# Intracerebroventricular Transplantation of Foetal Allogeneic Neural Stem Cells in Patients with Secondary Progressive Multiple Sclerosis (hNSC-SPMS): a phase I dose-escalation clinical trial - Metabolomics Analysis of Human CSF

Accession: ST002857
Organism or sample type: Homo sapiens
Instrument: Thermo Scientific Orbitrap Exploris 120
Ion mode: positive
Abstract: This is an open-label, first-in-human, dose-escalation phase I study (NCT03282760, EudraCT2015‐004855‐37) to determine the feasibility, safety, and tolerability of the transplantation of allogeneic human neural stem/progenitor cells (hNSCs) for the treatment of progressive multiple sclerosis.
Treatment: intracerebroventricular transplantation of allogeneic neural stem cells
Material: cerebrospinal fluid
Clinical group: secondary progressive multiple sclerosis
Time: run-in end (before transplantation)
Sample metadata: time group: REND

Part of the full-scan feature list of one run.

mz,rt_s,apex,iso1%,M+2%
307.024,54,1.4e5,-,-
295.974,54,1.1e5,-,-
285.985,54,1.1e5,-,-
275.009,54,1.0e5,-,-
338.986,54,9.4e4,-,-
224.128,54,9.0e4,-,-
261.009,54,8.9e4,-,-
328.983,54,8.4e4,-,-
251.993,54,8.3e4,-,-
137.524,54,7.7e4,-,-
174.034,54,7.5e4,-,-
262.998,54,7.1e4,-,-
305.967,54,7.0e4,-,-
460.963,54,6.8e4,-,-
205.987,54,6.8e4,-,-
125.071,54,6.6e4,-,-
123.055,54,5.8e4,-,-
281.922,54,4.8e4,-,-
292.959,54,4.6e4,-,-
272.008,54,4.6e4,-,-
293.209,54,3.9e4,-,-
343.212,55,3.8e5,18,-
373.098,55,3.4e5,-,-
241.155,55,2.9e5,-,-
429.025,55,2.9e5,13,-
148.097,55,2.7e5,-,-
113.035,55,2.7e5,-,-
291.976,55,2.4e5,-,-
219.966,55,2.1e5,-,-
593.158,55,2.0e5,-,-
152.047,55,2.0e5,-,-
313.064,55,1.9e5,-,-
291.988,55,1.6e5,-,-
389.112,55,1.5e5,24,-
476.322,55,1.4e5,24,-
245.077,55,1.3e5,-,-
415.965,55,1.1e5,-,-
201.956,55,9.6e4,-,-
154.518,55,9.5e4,-,-
299.079,55,8.6e4,-,-
87.092,55,8.2e4,-,-
298.082,55,7.9e4,-,-
256.030,55,7.6e4,-,-
291.951,55,7.6e4,-,-
333.982,55,6.5e4,-,-
495.932,55,6.1e4,-,-
213.076,55,5.9e4,-,-
299.970,55,5.8e4,-,-
135.081,55,5.7e4,-,-
217.034,55,5.1e4,-,-
508.189,55,5.0e4,-,-
98.035,55,4.6e4,-,-
156.102,55,4.4e4,-,-
133.050,55,4.4e4,-,-
73.065,55,4.4e4,-,-
250.038,55,6.7e5,8,-
84.045,55,5.7e5,-,-
121.065,55,4.6e5,8,-
74.060,55,4.4e5,-,-
297.082,55,3.5e5,-,-
359.316,55,3.1e5,-,-
136.076,55,2.8e5,-,-
391.111,55,2.0e5,-,-
314.277,55,1.6e5,-,-
178.099,55,1.4e5,-,-
126.055,55,1.0e5,-,-
115.039,55,1.0e5,-,-
123.044,55,9.2e4,-,-
240.987,55,8.9e4,-,-
480.157,55,8.0e4,-,-
174.128,55,7.7e4,-,-
369.352,55,7.6e4,-,-
86.060,55,6.8e4,-,-
643.035,55,6.2e4,-,-
334.966,55,5.9e4,-,-
75.100,55,5.7e4,-,-
202.029,55,5.6e4,-,-
98.060,55,5.4e4,-,-
272.020,55,5.2e4,-,-
109.515,55,4.8e4,-,-
100.040,55,4.7e4,-,-
83.086,55,4.4e4,-,-
143.959,55,4.3e4,-,-
119.086,55,4.9e5,-,-
162.076,55,2.4e5,-,-
199.084,55,1.9e5,-,-
96.045,55,1.5e5,-,-
147.044,55,1.5e5,-,-
184.058,55,1.4e5,-,-
355.070,55,1.3e5,-,-
128.071,55,1.3e5,-,-
171.113,55,9.2e4,-,-
99.044,55,8.6e4,-,-
76.039,55,7.4e4,-,-
120.066,55,7.0e4,-,-
451.007,55,5.7e4,-,-
108.015,55,4.5e4,-,-
263.237,55,4.2e4,-,-
69.070,55,4.1e4,-,-
258.980,55,3.9e4,-,-
411.094,55,3.7e4,-,-
114.055,56,2.3e5,-,-
132.066,56,2.1e5,-,-
261.058,56,1.1e5,-,-
203.053,56,9.6e4,-,-
206.012,56,6.5e4,-,-
101.010,56,3.9e4,-,-
99.014,56,2.1e5,-,-
448.291,56,2.1e5,24,-
154.047,56,2.0e5,-,-
181.053,56,2.7e5,-,-
162.993,56,4.6e4,-,-
213.037,56,5.2e4,-,-
305.098,57,5.2e5,11,-
327.080,57,2.4e5,12,-
191.055,57,7.8e4,-,-
214.004,57,6.9e4,-,-
291.070,57,5.2e4,-,-
170.982,57,9.4e4,-,-
148.060,57,8.7e4,-,-
269.088,57,4.7e4,-,-
224.063,57,1.2e5,-,-
186.009,57,4.1e4,-,-
173.978,57,4.1e4,-,-
142.966,58,9.1e4,-,-
110.522,58,6.1e4,-,-
100.513,58,3.8e4,-,-
360.319,58,8.0e4,-,-
90.008,58,1.0e5,-,-
447.100,59,4.0e4,-,-
155.003,59,6.1e4,-,-
120.081,60,3.0e5,10,-
374.098,60,6.1e4,-,-
168.102,60,4.0e4,-,-
99.014,60,2.4e5,-,-
108.518,60,9.7e4,-,-
149.019,60,4.3e4,-,-
262.013,60,9.9e4,-,-
373.104,60,4.7e4,-,-
90.008,61,1.2e5,-,-
87.100,61,4.7e4,-,-
90.055,61,9.4e4,-,-
485.812,61,5.0e4,-,-
372.100,62,4.1e5,-,-
429.089,62,4.8e4,-,-
466.817,62,4.3e4,-,-
112.520,62,3.8e4,-,-
90.008,62,1.0e5,-,-
259.998,63,5.3e4,-,-
466.127,63,5.1e4,-,-
375.115,63,3.8e4,-,-
203.972,63,1.4e5,-,-
221.982,63,1.3e5,-,-
197.985,63,1.1e5,-,-
214.988,63,7.0e4,-,-
112.520,63,4.3e4,-,-
464.130,63,2.7e5,-,-
244.998,63,2.3e5,-,-
341.305,63,1.1e5,-,-
537.150,63,7.1e4,-,-
467.801,63,5.1e4,-,-
157.086,63,3.8e4,-,-
173.078,64,2.2e5,-,-
129.066,64,8.2e4,-,-
87.044,64,7.1e4,-,-
257.113,64,5.5e4,-,-
151.097,64,4.5e4,-,-
669.175,64,4.0e4,-,-
110.522,64,9.5e4,-,-
251.201,64,4.0e4,-,-
168.063,64,9.0e4,-,-
218.139,64,8.6e4,-,-
189.960,64,4.3e4,-,-
741.196,64,3.7e4,-,-
90.008,65,1.3e5,-,-
113.528,65,5.5e4,-,-
153.066,65,2.9e5,12,-
271.093,65,3.9e4,-,-
99.014,66,3.1e5,-,-
434.141,66,4.8e4,-,-
88.023,66,4.3e4,-,-
110.522,66,1.0e5,-,-
167.055,67,1.8e5,-,-
100.011,67,5.9e5,-,-
149.045,67,1.1e5,-,-
230.985,67,6.3e4,-,-
194.042,67,5.9e4,-,-
167.999,68,3.9e4,-,-
91.006,68,1.6e5,-,-
204.027,68,1.1e5,-,-
250.051,68,4.6e4,-,-
176.032,68,4.6e4,-,-
120.526,68,4.0e4,-,-
217.957,68,3.0e5,-,-
149.956,68,2.0e5,-,-
255.376,68,1.4e5,-,-
250.991,68,8.8e4,-,-
207.972,68,6.4e4,-,-
222.996,68,4.9e4,-,-
264.381,68,4.6e4,-,-
171.993,69,5.2e5,6,-
292.376,69,2.0e5,-,-
204.985,69,1.7e5,-,-
303.884,69,1.6e5,-,-
90.008,69,1.4e5,-,-
266.884,69,1.3e5,-,-
209.964,69,1.2e5,-,-
259.402,69,7.6e4,-,-
252.886,69,5.9e4,-,-
177.967,69,5.4e4,-,-
91.028,69,5.0e4,-,-
291.378,69,4.9e4,-,-
194.941,69,4.2e4,-,-
333.291,69,3.8e4,-,-
176.972,69,5.4e5,-,-
189.962,69,1.1e5,-,-
233.980,69,6.1e4,-,-
230.988,69,4.4e4,-,-
270.910,69,4.0e4,-,-
130.967,69,3.5e5,-,-
116.053,69,1.9e5,-,-
114.972,69,1.8e5,-,-
275.889,69,1.3e5,-,-
261.891,69,4.8e4,-,-
246.370,69,4.2e4,-,-
148.977,70,3.4e5,-,-
283.370,70,4.0e4,-,-
447.117,70,1.2e5,-,-
556.173,71,5.0e4,-,-
90.009,71,1.4e5,-,-
100.014,71,1.2e5,-,-
70.013,71,1.5e5,-,-
110.522,71,1.0e5,-,-
101.012,72,5.0e4,-,-
234.947,72,6.7e4,-,-
355.284,72,3.9e4,-,-
405.239,73,1.4e5,-,-
155.003,73,9.0e4,-,-
112.520,73,4.1e4,-,-
78.999,73,4.7e4,-,-
281.248,74,1.0e5,-,-
465.127,74,1.7e5,-,-
668.177,74,5.7e4,-,-
110.542,74,4.8e4,-,-
281.051,74,4.2e4,-,-
225.043,74,4.2e4,-,-
86.506,74,3.8e4,-,-
184.485,75,4.2e4,-,-
91.505,75,1.3e5,-,-
117.960,75,6.0e4,-,-
265.253,77,5.6e4,-,-
110.522,77,1.0e5,-,-
120.089,77,5.1e4,-,-
83.039,78,4.2e4,-,-
81.521,79,3.2e5,-,-
284.266,79,5.2e4,-,-
299.062,79,8.8e4,-,-
88.004,79,4.2e4,-,-
156.966,79,1.7e5,-,-
159.962,79,6.4e4,-,-
155.107,79,4.3e4,-,-
119.528,79,8.3e4,-,-
83.038,79,7.1e4,-,-
116.962,80,4.3e4,-,-
148.019,80,5.1e4,-,-
110.522,80,1.0e5,-,-
84.081,81,1.1e5,-,-
96.961,81,4.2e4,-,-
267.268,81,4.0e4,-,-
262.092,81,1.1e5,-,-
143.040,82,8.6e4,-,-
131.974,82,1.8e5,-,-
367.150,82,1.2e5,-,-
109.101,82,3.9e4,-,-
139.963,82,4.2e4,-,-
158.003,83,3.6e5,-,-
223.988,83,1.7e5,-,-
239.237,83,9.4e4,-,-
110.522,83,8.7e4,-,-
183.988,83,4.5e4,-,-
101.509,84,1.1e5,-,-
99.531,84,1.1e5,-,-
128.904,84,4.5e4,-,-
159.969,84,2.7e5,-,-
83.536,84,7.8e4,-,-
71.029,84,6.8e4,-,-
235.206,84,4.9e4,-,-
313.274,84,7.1e5,-,-
170.096,85,1.4e5,-,-
269.248,85,3.8e4,-,-
120.024,85,5.6e4,-,-
391.091,85,1.0e5,-,-
159.965,85,8.8e4,-,-
130.008,86,8.2e4,-,-
87.004,86,3.0e5,-,-
79.018,86,2.3e5,-,-
176.013,86,8.4e4,-,-
99.014,86,2.7e5,-,-
101.060,86,5.2e4,-,-
341.269,86,8.6e4,-,-
269.211,87,1.8e5,-,-
121.084,87,4.9e4,-,-
255.232,87,2.3e5,-,-
117.055,87,1.0e5,-,-
101.096,87,1.5e5,-,-
161.970,87,4.6e4,-,-
112.520,87,4.6e4,-,-
120.081,88,6.4e5,-,-
182.985,88,5.7e5,-,-
184.961,88,5.7e4,-,-
149.060,88,4.5e4,-,-
100.076,89,3.6e5,-,-
99.014,89,2.7e5,-,-
178.991,89,4.3e4,-,-
257.248,89,4.3e4,-,-
110.522,89,7.7e4,-,-
173.081,90,5.0e4,-,-
186.981,90,9.1e4,-,-
187.960,90,3.9e4,-,-
184.986,90,2.2e5,-,-
167.963,90,1.0e5,-,-
149.953,90,2.7e5,-,-
129.055,90,6.9e4,-,-
595.137,90,6.4e4,-,-
180.990,90,3.9e4,-,-
90.507,91,3.5e5,-,-
87.081,91,2.3e5,-,-
154.967,91,5.5e4,-,-
237.221,91,7.6e4,-,-
200.972,92,1.7e5,-,-
110.522,92,9.5e4,-,-
283.263,93,2.2e5,-,-
125.986,93,7.7e4,-,-
90.009,94,1.4e5,-,-
101.012,94,4.7e4,-,-
130.905,94,4.0e4,-,-
166.086,95,7.3e4,-,-
171.959,95,5.3e4,-,-
131.904,95,5.1e4,-,-
111.969,95,3.8e4,-,-
99.014,96,3.0e5,-,-
125.071,97,5.9e4,-,-
441.189,98,4.7e4,-,-
169.960,98,6.0e4,-,-
151.950,98,1.6e5,-,-
146.053,98,6.2e4,-,-
236.939,99,4.6e4,-,-
90.008,100,1.1e5,-,-
103.039,101,1.8e5,-,-
215.016,102,5.4e4,-,-
99.014,102,2.1e5,-,-
110.522,102,9.1e4,-,-
194.118,103,1.3e5,-,-
204.967,103,1.1e5,-,-
110.522,103,8.4e4,-,-
195.123,104,1.4e5,-,-
240.181,104,3.7e4,-,-
217.105,104,3.9e5,8,-
247.167,104,1.5e5,-,-
158.165,104,3.8e4,-,-
252.073,104,2.9e5,-,-
406.097,104,1.2e5,-,-
220.118,104,8.9e4,-,-
231.084,104,6.9e4,-,-
166.084,104,6.0e4,-,-
173.078,104,5.5e4,-,-
144.102,104,5.2e4,-,-
101.108,104,4.6e4,-,-
128.107,105,4.7e4,-,-
168.100,105,4.0e4,-,-
199.988,105,3.1e5,-,-
221.170,105,7.3e4,-,-
227.983,105,4.9e4,-,-
141.091,105,3.7e4,-,-
232.154,105,2.6e5,-,-
166.086,105,1.1e5,-,-
156.042,105,5.4e4,-,-
219.107,106,5.1e5,-,-
173.128,106,1.8e5,-,-
110.522,106,1.3e5,-,-
308.153,106,1.1e5,-,-
232.027,106,4.8e4,-,-
155.118,106,1.6e5,-,-
174.112,106,5.7e4,-,-
298.097,106,6.7e5,-,-
247.129,106,3.4e5,-,-
135.102,106,1.5e5,-,-
117.091,106,1.3e5,-,-
152.128,106,7.0e4,-,-
229.155,106,5.9e4,-,-
234.019,106,5.6e4,-,-
703.356,106,2.7e5,-,-
171.063,106,2.6e5,-,-
284.207,106,2.0e5,-,-
258.218,106,1.9e5,-,-
256.175,106,1.8e5,-,-
253.216,106,1.4e5,20,-
136.112,106,1.2e5,-,-
314.092,106,1.2e5,-,-
126.091,106,6.6e4,-,-
